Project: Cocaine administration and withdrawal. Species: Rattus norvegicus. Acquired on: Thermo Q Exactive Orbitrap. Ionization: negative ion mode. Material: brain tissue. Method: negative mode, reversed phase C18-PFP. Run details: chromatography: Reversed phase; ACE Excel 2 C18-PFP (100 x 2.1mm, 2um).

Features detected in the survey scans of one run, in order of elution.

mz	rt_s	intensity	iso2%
789.8	39	2.3e4	-
889.9	39	2.3e4	-
576.7	39	2.2e4	-
686.8	39	2.2e4	-
954.1	39	2.2e4	-
650.0	39	2.2e4	-
704.9	39	2.1e4	-
454.0	39	2.1e4	-
807.7	39	2.0e4	-
431.2	39	2.0e4	-
600.8	39	2.0e4	-
820.0	39	2.0e4	-
384.1	39	2.0e4	-
794.7	39	1.9e4	-
586.9	39	1.9e4	-
692.7	39	1.8e4	-
725.0	39	1.8e4	-
734.9	39	1.8e4	-
773.8	39	1.8e4	-
700.2	39	1.8e4	-
672.9	39	1.8e4	-
717.8	39	1.8e4	-
712.8	39	1.7e4	-
897.0	39	1.7e4	-
759.9	39	1.7e4	-
742.0	39	1.6e4	-
288.0	39	1.6e4	-
931.0	39	1.5e4	-
937.9	39	1.4e4	-
621.0	39	1.3e4	-
847.8	39	1.3e4	-
987.8	39	1.2e4	-
393.0	39	3.8e4	-
284.0	39	3.6e4	-
887.0	39	3.6e4	-
763.9	39	3.2e4	-
511.0	39	3.2e4	-
557.8	39	3.2e4	-
928.0	39	3.0e4	-
456.9	39	3.0e4	-
291.2	39	3.0e4	-
423.1	39	2.8e4	-
424.0	39	2.7e4	-
473.8	39	2.6e4	-
619.7	39	2.6e4	-
968.9	39	2.5e4	-
845.5	39	2.5e4	-
506.9	39	2.4e4	-
618.6	39	2.4e4	-
767.5	39	2.4e4	-
795.7	39	2.4e4	-
717.0	39	2.3e4	-
831.9	39	2.3e4	-
973.6	39	2.3e4	-
808.9	39	2.3e4	-
484.7	39	2.3e4	-
588.0	39	2.3e4	-
498.0	39	2.2e4	-
588.9	39	2.2e4	-
668.0	39	2.2e4	-
438.9	39	2.2e4	-
434.1	39	2.1e4	-
964.2	39	2.1e4	-
920.0	39	2.1e4	-
779.7	39	2.1e4	-
703.8	39	2.1e4	-
778.6	39	2.1e4	-
798.9	39	2.0e4	-
781.6	39	2.0e4	-
829.7	39	2.0e4	-
687.7	39	2.0e4	-
362.0	39	1.9e4	-
840.2	39	1.9e4	-
474.9	39	1.9e4	-
507.9	39	1.9e4	-
493.9	39	1.9e4	-
971.7	39	1.9e4	-
742.8	39	1.9e4	-
834.8	39	1.9e4	-
908.6	39	1.9e4	-
551.0	39	1.9e4	-
644.9	39	1.9e4	-
648.8	39	1.9e4	-
722.9	39	1.9e4	-
651.1	39	1.8e4	-
922.3	39	1.8e4	-
854.0	39	1.8e4	-
721.8	39	1.8e4	-
516.9	39	1.8e4	-
891.4	39	1.7e4	-
460.9	39	1.7e4	-
467.9	39	1.7e4	-
752.3	39	1.7e4	-
163.0	39	1.6e4	-
879.0	39	1.6e4	-
596.9	39	1.6e4	-
253.1	39	1.6e4	-
669.0	39	1.6e4	-
772.2	39	1.5e4	-
861.0	39	1.5e4	-
